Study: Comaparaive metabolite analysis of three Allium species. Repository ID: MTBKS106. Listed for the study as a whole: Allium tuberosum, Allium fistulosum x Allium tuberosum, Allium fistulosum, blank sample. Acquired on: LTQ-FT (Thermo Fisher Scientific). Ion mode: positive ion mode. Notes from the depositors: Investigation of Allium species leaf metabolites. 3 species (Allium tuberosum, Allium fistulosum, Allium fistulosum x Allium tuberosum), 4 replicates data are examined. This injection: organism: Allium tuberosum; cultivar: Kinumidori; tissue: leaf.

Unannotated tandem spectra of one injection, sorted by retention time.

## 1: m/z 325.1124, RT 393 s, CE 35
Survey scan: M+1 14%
ms2 = {127.023: 125, 144.984: 166, 163.009: 289, 223.061: 49, 247.110: 44, 253.107: 81, 258.210: 69, 258.980: 113, 268.181: 857, 269.166: 112, 270.971: 398, 288.277: 221, 288.905: 1000, 307.012: 99}

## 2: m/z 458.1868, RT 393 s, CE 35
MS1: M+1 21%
ms2 = {133.963: 603, 241.205: 587, 296.306: 454, 367.243: 226, 439.051: 249, 440.292: 1000}

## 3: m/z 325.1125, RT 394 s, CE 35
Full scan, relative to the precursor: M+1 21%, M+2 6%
ms2 = {127.161: 117, 145.034: 142, 163.070: 235, 247.077: 45, 253.078: 94, 258.304: 71, 259.058: 137, 268.174: 716, 269.201: 130, 271.018: 334, 288.172: 199, 288.902: 1000, 306.928: 100}

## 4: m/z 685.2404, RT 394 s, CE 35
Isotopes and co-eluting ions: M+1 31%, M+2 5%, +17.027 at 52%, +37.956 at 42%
ms2 = {267.166: 34, 288.921: 96, 325.131: 78, 341.142: 399, 342.101: 176, 354.080: 47, 355.998: 40, 358.848: 361, 429.115: 1000, 429.926: 538, 449.366: 80, 505.024: 106, 523.731: 137, 540.942: 95}

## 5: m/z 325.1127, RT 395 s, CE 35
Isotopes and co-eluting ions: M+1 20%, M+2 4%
ms2 = {127.162: 124, 145.049: 170, 162.917: 254, 216.924: 32, 222.900: 46, 247.014: 45, 253.131: 108, 259.127: 103, 268.153: 644, 269.158: 145, 271.141: 296, 288.238: 217, 288.932: 1000, 307.036: 74}

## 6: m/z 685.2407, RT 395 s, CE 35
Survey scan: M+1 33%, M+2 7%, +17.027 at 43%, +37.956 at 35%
ms2 = {267.326: 139, 324.123: 126, 326.259: 213, 341.735: 412, 359.056: 159, 360.671: 276, 400.896: 300, 429.050: 947, 430.114: 1000, 437.268: 125, 487.794: 109, 506.195: 130, 540.966: 170, 649.450: 318}

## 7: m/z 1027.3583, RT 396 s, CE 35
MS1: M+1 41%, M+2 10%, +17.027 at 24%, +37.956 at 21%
ms2 = {546.638: 1000, 647.313: 383}

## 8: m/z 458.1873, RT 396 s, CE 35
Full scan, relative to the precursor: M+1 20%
ms2 = {411.600: 1000, 440.426: 834}

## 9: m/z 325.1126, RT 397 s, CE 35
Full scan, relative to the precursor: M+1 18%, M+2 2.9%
ms2 = {127.117: 144, 145.018: 158, 147.100: 40, 163.048: 219, 222.972: 31, 253.127: 91, 258.219: 60, 259.026: 134, 268.195: 931, 269.260: 182, 271.067: 350, 288.262: 177, 288.902: 1000, 306.965: 88}

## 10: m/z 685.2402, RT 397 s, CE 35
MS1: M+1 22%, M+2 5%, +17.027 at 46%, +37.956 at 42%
ms2 = {267.055: 76, 281.202: 84, 325.997: 58, 341.039: 123, 342.001: 139, 354.962: 61, 356.236: 45, 358.665: 47, 429.059: 388, 430.099: 1000, 431.120: 67, 578.939: 52, 667.131: 238, 667.914: 120}

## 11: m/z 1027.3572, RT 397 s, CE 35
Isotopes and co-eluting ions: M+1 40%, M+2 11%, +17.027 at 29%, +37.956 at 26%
ms2 = {527.340: 1000, 694.023: 703}

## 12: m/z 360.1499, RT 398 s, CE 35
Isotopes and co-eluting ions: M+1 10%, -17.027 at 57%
ms2 = {127.142: 42, 145.002: 58, 163.033: 74, 179.982: 56, 198.095: 62, 258.997: 55, 276.045: 37, 276.774: 43, 289.132: 208, 306.672: 151, 324.383: 603, 325.039: 1000, 342.212: 181, 342.853: 867}

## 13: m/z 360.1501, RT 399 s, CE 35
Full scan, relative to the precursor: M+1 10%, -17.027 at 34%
ms2 = {127.047: 48, 145.081: 41, 163.123: 59, 180.074: 78, 198.133: 60, 258.895: 46, 276.920: 44, 288.343: 42, 289.118: 124, 306.942: 102, 324.198: 215, 324.924: 1000, 342.105: 70, 342.877: 812}

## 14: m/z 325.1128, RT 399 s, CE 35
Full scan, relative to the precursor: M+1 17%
ms2 = {127.100: 76, 145.002: 88, 147.038: 52, 162.901: 135, 212.087: 32, 247.047: 39, 253.018: 57, 259.119: 43, 268.201: 1000, 269.170: 201, 271.042: 168, 288.337: 123, 288.975: 498, 307.084: 45}

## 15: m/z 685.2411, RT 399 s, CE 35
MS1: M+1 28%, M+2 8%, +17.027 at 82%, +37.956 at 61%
ms2 = {204.224: 112, 267.201: 99, 310.996: 97, 325.073: 297, 341.173: 323, 342.229: 551, 355.021: 161, 356.252: 392, 397.252: 144, 429.082: 532, 430.137: 1000, 445.117: 185, 486.920: 183, 635.242: 103}

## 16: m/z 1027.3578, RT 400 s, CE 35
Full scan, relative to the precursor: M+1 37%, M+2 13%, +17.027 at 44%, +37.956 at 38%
ms2 = {528.309: 867, 837.428: 1000}

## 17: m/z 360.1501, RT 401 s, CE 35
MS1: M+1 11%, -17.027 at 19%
ms2 = {127.101: 41, 144.947: 52, 162.878: 80, 180.061: 69, 198.132: 66, 258.921: 48, 276.796: 76, 289.129: 163, 306.802: 143, 324.257: 321, 324.877: 1000, 342.194: 168, 342.854: 567}

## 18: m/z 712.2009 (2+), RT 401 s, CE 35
ms2 = {289.087: 39, 325.064: 39, 369.898: 320, 396.883: 34, 540.415: 292, 541.018: 1000, 576.842: 83, 738.995: 268}

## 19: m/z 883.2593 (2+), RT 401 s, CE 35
ms2 = {712.262: 1000, 721.198: 334, 765.547: 727, 818.775: 740, 884.804: 343}

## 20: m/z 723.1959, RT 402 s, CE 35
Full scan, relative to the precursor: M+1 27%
ms2 = {277.236: 230, 349.265: 131, 380.961: 1000, 396.983: 606, 439.139: 300, 457.062: 478, 468.806: 177, 470.980: 209, 483.752: 166, 542.909: 300, 560.945: 337, 663.778: 325, 666.917: 389, 705.155: 494}

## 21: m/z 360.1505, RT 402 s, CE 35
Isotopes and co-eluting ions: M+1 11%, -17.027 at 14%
ms2 = {127.148: 47, 144.910: 33, 162.889: 74, 180.106: 47, 198.155: 63, 276.801: 43, 289.077: 106, 306.747: 112, 323.883: 68, 324.765: 1000, 342.762: 618}

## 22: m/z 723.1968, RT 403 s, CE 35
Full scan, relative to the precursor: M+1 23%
ms2 = {306.742: 201, 314.969: 123, 441.084: 139, 456.527: 231, 470.679: 403, 475.149: 328, 483.028: 276, 501.258: 233, 510.954: 191, 524.875: 266, 552.167: 239, 561.160: 304, 618.919: 225, 675.150: 1000}

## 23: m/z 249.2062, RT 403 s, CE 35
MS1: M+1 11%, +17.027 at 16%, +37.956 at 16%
ms2 = {101.049: 69, 115.020: 282, 117.106: 113, 172.983: 1000, 175.009: 64, 230.973: 73}

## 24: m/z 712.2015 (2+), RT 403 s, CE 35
ms2 = {279.974: 34, 289.055: 35, 370.096: 267, 396.970: 48, 540.969: 1000, 577.041: 56, 738.291: 58, 738.992: 170}

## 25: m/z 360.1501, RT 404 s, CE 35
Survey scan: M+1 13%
ms2 = {127.063: 44, 145.069: 32, 163.077: 64, 180.156: 37, 198.122: 52, 258.899: 43, 276.993: 43, 288.931: 114, 306.127: 38, 306.850: 123, 324.144: 205, 324.904: 1000, 342.718: 750}

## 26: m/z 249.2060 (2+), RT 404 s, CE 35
ms2 = {101.013: 63, 115.037: 321, 116.989: 131, 172.984: 1000, 174.981: 66, 230.934: 110}

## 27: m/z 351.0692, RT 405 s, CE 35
ms2 = {134.128: 117, 152.082: 130, 160.974: 116, 181.025: 114, 188.097: 1000, 245.000: 235, 290.885: 256, 296.301: 160, 305.228: 174, 306.943: 367, 321.150: 262, 322.795: 141, 332.193: 456, 332.995: 486}

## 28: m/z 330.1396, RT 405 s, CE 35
ms2 = {97.061: 182, 115.114: 120, 133.007: 350, 198.150: 201, 216.902: 60, 241.032: 33, 258.801: 338, 276.157: 32, 276.954: 128, 286.130: 101, 293.939: 158, 294.818: 1000, 312.081: 555, 313.013: 35}

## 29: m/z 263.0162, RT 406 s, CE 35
ms2 = {129.868: 66, 134.122: 48, 147.994: 64, 149.162: 34, 185.143: 100, 199.178: 110, 203.032: 52, 216.970: 143, 227.039: 181, 228.109: 122, 245.121: 1000, 254.027: 44}

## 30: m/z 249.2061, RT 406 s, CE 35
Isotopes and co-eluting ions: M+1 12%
ms2 = {101.099: 66, 114.964: 329, 117.052: 110, 172.996: 1000, 175.013: 82, 230.928: 130}

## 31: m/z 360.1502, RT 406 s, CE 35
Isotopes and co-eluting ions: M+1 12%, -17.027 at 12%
ms2 = {145.042: 36, 162.953: 84, 180.095: 61, 198.060: 105, 258.817: 45, 276.758: 45, 288.312: 41, 289.033: 174, 306.774: 116, 324.094: 198, 324.802: 1000, 341.356: 42, 342.383: 256, 343.024: 424}

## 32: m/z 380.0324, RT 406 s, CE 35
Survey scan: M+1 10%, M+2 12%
ms2 = {311.181: 129, 311.958: 1000}

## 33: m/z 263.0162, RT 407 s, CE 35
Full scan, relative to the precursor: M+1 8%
ms2 = {148.005: 38, 198.881: 44, 203.040: 65, 217.131: 78, 227.085: 95, 228.184: 106, 230.959: 39, 244.978: 1000, 245.959: 67}

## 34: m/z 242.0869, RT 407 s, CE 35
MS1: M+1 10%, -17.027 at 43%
ms2 = {178.127: 47, 189.022: 138, 196.062: 30, 206.241: 60, 207.013: 114, 224.099: 1000, 225.036: 416}

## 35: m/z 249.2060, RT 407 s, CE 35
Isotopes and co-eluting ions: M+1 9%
ms2 = {100.970: 82, 115.025: 384, 117.049: 179, 173.186: 1000, 231.115: 153}

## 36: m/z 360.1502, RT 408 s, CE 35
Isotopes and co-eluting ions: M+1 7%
ms2 = {162.962: 117, 171.003: 85, 180.100: 90, 189.182: 279, 198.161: 189, 258.781: 109, 276.727: 67, 288.840: 205, 305.878: 111, 306.923: 108, 324.283: 496, 324.892: 1000, 341.297: 164, 343.187: 274}

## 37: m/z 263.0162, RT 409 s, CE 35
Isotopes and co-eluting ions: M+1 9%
ms2 = {148.104: 100, 185.089: 128, 199.230: 50, 203.114: 49, 217.245: 130, 227.030: 141, 228.239: 113, 244.186: 58, 245.071: 1000, 246.026: 44}

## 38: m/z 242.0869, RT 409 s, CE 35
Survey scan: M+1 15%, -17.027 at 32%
ms2 = {189.033: 140, 198.128: 46, 205.792: 34, 206.872: 151, 224.011: 1000, 224.944: 384}

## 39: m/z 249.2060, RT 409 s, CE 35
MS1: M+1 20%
ms2 = {101.071: 76, 115.028: 331, 117.032: 99, 172.999: 1000, 175.062: 85, 230.988: 162}

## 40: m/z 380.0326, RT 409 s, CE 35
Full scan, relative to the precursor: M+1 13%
ms2 = {310.075: 70, 311.206: 312, 312.010: 1000}

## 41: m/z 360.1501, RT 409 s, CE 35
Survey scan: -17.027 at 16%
ms2 = {162.932: 131, 172.129: 130, 189.216: 1000, 190.167: 221, 197.152: 120, 198.182: 124, 258.200: 118, 288.818: 265, 295.848: 123, 313.332: 217, 315.103: 132, 325.095: 761, 342.392: 381, 342.993: 729}

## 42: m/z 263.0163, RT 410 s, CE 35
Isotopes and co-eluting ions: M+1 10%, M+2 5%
ms2 = {134.144: 32, 185.081: 71, 187.010: 32, 199.041: 32, 209.232: 34, 217.048: 90, 226.954: 275, 228.024: 113, 245.025: 1000}

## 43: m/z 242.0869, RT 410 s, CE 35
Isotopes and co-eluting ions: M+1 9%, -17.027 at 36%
ms2 = {109.969: 33, 152.058: 38, 188.900: 137, 197.884: 73, 206.793: 120, 224.043: 1000, 224.887: 369}

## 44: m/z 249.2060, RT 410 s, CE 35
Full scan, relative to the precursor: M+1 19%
ms2 = {101.121: 66, 114.954: 313, 117.132: 145, 148.104: 58, 173.052: 1000, 231.009: 200}

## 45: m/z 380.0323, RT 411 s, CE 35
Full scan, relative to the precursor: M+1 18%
ms2 = {310.079: 56, 311.175: 244, 312.024: 1000}

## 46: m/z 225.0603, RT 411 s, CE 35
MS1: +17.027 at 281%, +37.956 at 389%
ms2 = {197.040: 37, 207.122: 118, 209.026: 1000, 211.100: 84}

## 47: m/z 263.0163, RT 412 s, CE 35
ms2 = {129.114: 53, 130.171: 50, 136.988: 38, 142.188: 30, 148.168: 104, 172.217: 35, 185.206: 48, 199.152: 89, 203.135: 61, 217.100: 171, 227.005: 178, 228.116: 75, 245.120: 1000}

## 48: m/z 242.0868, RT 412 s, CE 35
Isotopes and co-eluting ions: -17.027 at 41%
ms2 = {110.127: 36, 152.141: 31, 180.062: 46, 188.953: 141, 198.086: 70, 206.806: 163, 223.993: 1000, 224.853: 322}

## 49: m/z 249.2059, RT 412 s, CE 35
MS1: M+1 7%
ms2 = {101.052: 68, 115.043: 304, 117.148: 134, 148.020: 97, 173.081: 1000, 175.022: 85, 231.051: 262}

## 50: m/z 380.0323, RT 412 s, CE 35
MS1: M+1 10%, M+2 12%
ms2 = {311.958: 1000}

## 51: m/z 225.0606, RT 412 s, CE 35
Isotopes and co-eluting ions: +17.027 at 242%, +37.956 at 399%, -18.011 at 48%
ms2 = {197.145: 35, 207.083: 95, 208.999: 1000, 211.071: 82}

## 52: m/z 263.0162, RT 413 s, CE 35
ms2 = {129.983: 109, 147.094: 89, 148.118: 41, 209.094: 47, 217.000: 319, 227.094: 175, 228.091: 134, 244.967: 1000, 245.930: 58}

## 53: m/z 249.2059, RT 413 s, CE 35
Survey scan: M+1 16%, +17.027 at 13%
ms2 = {101.092: 69, 115.032: 311, 117.062: 125, 148.168: 83, 173.036: 1000, 174.992: 75, 231.070: 277}

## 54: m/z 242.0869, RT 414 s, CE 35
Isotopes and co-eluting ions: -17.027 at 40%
ms2 = {130.141: 73, 152.051: 94, 156.174: 115, 189.056: 54, 195.927: 214, 197.089: 95, 198.214: 316, 203.977: 51, 207.074: 145, 210.022: 61, 222.081: 45, 224.118: 1000, 225.154: 220, 232.955: 149}

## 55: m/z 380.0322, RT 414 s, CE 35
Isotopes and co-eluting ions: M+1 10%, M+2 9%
ms2 = {311.914: 1000}

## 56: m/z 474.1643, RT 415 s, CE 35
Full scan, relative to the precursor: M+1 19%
ms2 = {178.157: 294, 226.237: 115, 244.215: 130, 245.240: 183, 246.044: 128, 342.177: 135, 359.258: 398, 360.178: 124, 410.221: 323, 413.882: 127, 429.197: 702, 438.275: 144, 456.074: 1000, 457.374: 271}

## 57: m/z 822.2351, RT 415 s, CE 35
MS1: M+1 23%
ms2 = {287.172: 83, 305.140: 136, 329.992: 57, 374.060: 156, 392.034: 957, 410.095: 78, 479.172: 107, 481.943: 1000, 499.890: 74, 622.136: 68, 627.128: 65, 713.831: 81, 763.899: 81, 804.025: 274}

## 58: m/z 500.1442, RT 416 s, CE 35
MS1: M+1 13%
ms2 = {178.070: 1000, 323.131: 34, 482.091: 31}

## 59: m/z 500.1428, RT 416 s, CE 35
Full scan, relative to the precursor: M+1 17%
ms2 = {178.073: 1000}

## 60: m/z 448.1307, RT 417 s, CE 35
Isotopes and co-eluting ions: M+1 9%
ms2 = {132.165: 90, 178.115: 194, 184.984: 183, 228.089: 117, 245.241: 104, 247.206: 100, 270.931: 921, 316.091: 93, 317.094: 1000, 377.169: 194, 382.837: 309, 429.174: 317, 430.319: 447, 432.232: 203}

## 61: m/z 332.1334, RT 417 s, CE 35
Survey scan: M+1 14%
ms2 = {152.107: 77, 170.133: 86, 314.113: 1000}

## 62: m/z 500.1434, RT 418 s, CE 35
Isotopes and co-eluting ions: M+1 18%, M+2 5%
ms2 = {178.150: 1000, 323.077: 73, 482.186: 41}

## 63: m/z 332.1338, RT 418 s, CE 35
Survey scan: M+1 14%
ms2 = {152.196: 78, 170.130: 94, 314.116: 1000}

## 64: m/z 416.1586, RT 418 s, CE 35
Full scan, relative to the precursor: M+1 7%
ms2 = {147.067: 323, 178.126: 416, 217.219: 621, 254.210: 649, 271.282: 413, 283.132: 367, 299.358: 521, 327.068: 467, 328.035: 942, 371.440: 823, 372.350: 678, 397.816: 1000, 400.491: 340, 401.179: 508}

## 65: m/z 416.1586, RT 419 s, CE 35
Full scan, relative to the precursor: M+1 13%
ms2 = {178.206: 151, 204.263: 101, 209.852: 97, 216.974: 114, 244.970: 122, 282.129: 155, 283.067: 238, 301.280: 144, 328.244: 284, 335.220: 348, 342.425: 144, 347.805: 121, 371.417: 261, 398.485: 1000}

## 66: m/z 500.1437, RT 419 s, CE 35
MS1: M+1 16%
ms2 = {178.145: 1000, 293.053: 47, 323.062: 356, 324.086: 42, 338.219: 48, 351.371: 62, 353.115: 38, 365.318: 39, 366.198: 47, 369.375: 39, 394.066: 95, 410.077: 68, 481.266: 87, 482.176: 117}

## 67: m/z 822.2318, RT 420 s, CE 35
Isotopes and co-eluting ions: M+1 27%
ms2 = {287.081: 150, 288.026: 75, 305.133: 215, 322.929: 72, 374.146: 80, 392.031: 793, 479.217: 85, 481.899: 1000, 537.324: 94, 622.310: 71, 690.365: 69, 731.709: 73, 763.839: 76, 803.929: 277}

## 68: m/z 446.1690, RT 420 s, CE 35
ms2 = {245.171: 1000, 246.287: 104, 260.289: 212, 290.129: 104, 294.131: 210, 300.238: 208, 322.751: 89, 341.959: 197, 345.290: 164, 350.164: 120, 356.329: 144, 371.127: 84, 428.348: 298, 430.012: 206}

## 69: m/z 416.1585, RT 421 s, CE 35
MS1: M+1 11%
ms2 = {242.183: 168, 254.309: 441, 271.264: 194, 294.149: 355, 309.721: 625, 315.160: 172, 327.967: 431, 339.898: 204, 341.333: 185, 350.328: 474, 353.095: 194, 384.464: 221, 398.167: 1000, 399.367: 401}

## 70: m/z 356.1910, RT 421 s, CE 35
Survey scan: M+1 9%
ms2 = {118.097: 1000, 160.106: 67, 176.198: 41, 194.129: 76, 338.182: 47}

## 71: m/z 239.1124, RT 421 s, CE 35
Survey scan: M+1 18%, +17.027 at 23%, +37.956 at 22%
ms2 = {126.972: 164, 133.107: 113, 145.178: 248, 150.104: 249, 151.139: 288, 163.107: 787, 177.205: 259, 184.983: 104, 193.073: 1000, 194.112: 102, 195.222: 238, 203.034: 503, 221.044: 856, 222.064: 922}

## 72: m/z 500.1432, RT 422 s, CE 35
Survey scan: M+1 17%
ms2 = {178.154: 1000, 293.128: 46, 294.129: 103, 303.973: 45, 323.199: 169, 324.102: 131, 337.970: 88, 364.897: 70, 366.105: 118, 393.966: 82, 410.088: 71, 411.723: 55, 482.141: 304, 490.449: 37}

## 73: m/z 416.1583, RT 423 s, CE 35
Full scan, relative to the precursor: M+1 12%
ms2 = {166.164: 219, 217.230: 798, 235.811: 216, 266.938: 172, 347.916: 251, 356.397: 366, 358.966: 197, 368.241: 269, 370.046: 370, 372.372: 323, 380.069: 806, 384.293: 1000, 398.094: 575, 399.117: 249}

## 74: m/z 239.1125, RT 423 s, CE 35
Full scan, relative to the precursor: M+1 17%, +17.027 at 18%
ms2 = {85.095: 86, 133.149: 93, 145.100: 237, 150.152: 209, 163.024: 671, 185.166: 125, 191.050: 90, 193.021: 535, 194.075: 288, 195.063: 459, 203.052: 161, 211.248: 500, 221.033: 678, 222.064: 1000}

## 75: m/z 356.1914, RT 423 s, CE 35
ms2 = {118.099: 1000, 160.143: 169, 176.048: 120, 194.072: 235, 267.112: 37, 268.088: 89, 338.276: 97}

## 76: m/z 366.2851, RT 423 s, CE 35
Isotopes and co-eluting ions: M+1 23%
ms2 = {173.060: 70, 234.136: 36, 249.067: 1000, 274.027: 31, 275.972: 107, 348.128: 53}

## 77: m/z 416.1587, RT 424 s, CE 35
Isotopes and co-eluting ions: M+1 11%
ms2 = {168.100: 208, 216.218: 419, 217.228: 766, 253.202: 135, 326.235: 364, 328.203: 288, 348.286: 137, 370.190: 209, 372.156: 190, 384.300: 861, 387.729: 209, 397.438: 179, 398.074: 1000, 398.836: 250}

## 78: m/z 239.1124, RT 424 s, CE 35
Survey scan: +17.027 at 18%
ms2 = {127.096: 91, 143.161: 45, 145.064: 332, 151.157: 42, 155.088: 47, 163.017: 1000, 185.079: 85, 193.093: 100, 194.057: 45, 194.997: 70, 203.066: 170, 211.239: 47, 221.114: 179, 222.097: 52}

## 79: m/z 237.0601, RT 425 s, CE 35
ms2 = {86.120: 1000, 166.191: 367, 219.008: 41}

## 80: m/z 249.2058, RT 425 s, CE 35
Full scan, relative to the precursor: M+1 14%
ms2 = {101.106: 61, 115.050: 360, 117.018: 155, 173.108: 1000, 175.042: 71, 230.933: 83}

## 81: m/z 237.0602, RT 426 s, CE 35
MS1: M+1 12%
ms2 = {86.099: 1000, 87.119: 609, 167.216: 52, 219.184: 39}

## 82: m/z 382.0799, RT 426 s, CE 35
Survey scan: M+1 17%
ms2 = {178.129: 781, 291.991: 51, 312.051: 56, 313.107: 231, 313.965: 1000, 364.249: 69}

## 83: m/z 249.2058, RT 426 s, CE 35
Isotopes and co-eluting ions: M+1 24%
ms2 = {101.032: 70, 115.001: 308, 117.097: 129, 173.041: 1000, 175.085: 109, 202.813: 33, 230.948: 93}

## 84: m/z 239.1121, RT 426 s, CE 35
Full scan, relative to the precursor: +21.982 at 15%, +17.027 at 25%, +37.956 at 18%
ms2 = {85.094: 37, 127.054: 88, 143.151: 39, 145.083: 287, 155.158: 45, 163.034: 1000, 185.066: 71, 192.950: 40, 203.079: 130, 221.023: 100, 222.033: 34}

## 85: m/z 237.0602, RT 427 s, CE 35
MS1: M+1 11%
ms2 = {86.119: 1000, 88.088: 32, 151.105: 34, 166.106: 312, 167.123: 62, 186.877: 51, 204.779: 187, 219.000: 64}

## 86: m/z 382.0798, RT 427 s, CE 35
ms2 = {178.066: 791, 292.095: 46, 313.144: 154, 313.972: 1000, 364.094: 65}

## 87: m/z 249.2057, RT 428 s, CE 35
ms2 = {101.071: 40, 115.057: 333, 117.101: 121, 173.067: 1000, 175.175: 56, 231.015: 87}

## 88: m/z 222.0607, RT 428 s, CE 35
ms2 = {113.151: 94, 169.144: 89, 186.846: 1000, 204.076: 141, 204.977: 116}

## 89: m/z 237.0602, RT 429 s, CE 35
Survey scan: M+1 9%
ms2 = {87.118: 1000, 113.035: 39, 151.162: 31, 166.161: 475, 167.092: 82, 177.135: 32, 186.954: 177, 203.097: 33, 204.186: 113, 204.960: 410, 207.089: 35, 219.097: 75}

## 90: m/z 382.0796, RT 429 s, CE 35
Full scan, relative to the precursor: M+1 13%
ms2 = {178.068: 633, 291.957: 45, 311.952: 116, 313.059: 547, 313.942: 1000, 363.100: 32, 364.195: 41}

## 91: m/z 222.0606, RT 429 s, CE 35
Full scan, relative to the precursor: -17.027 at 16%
ms2 = {113.119: 83, 169.000: 112, 186.931: 1000, 204.098: 115, 204.855: 142}
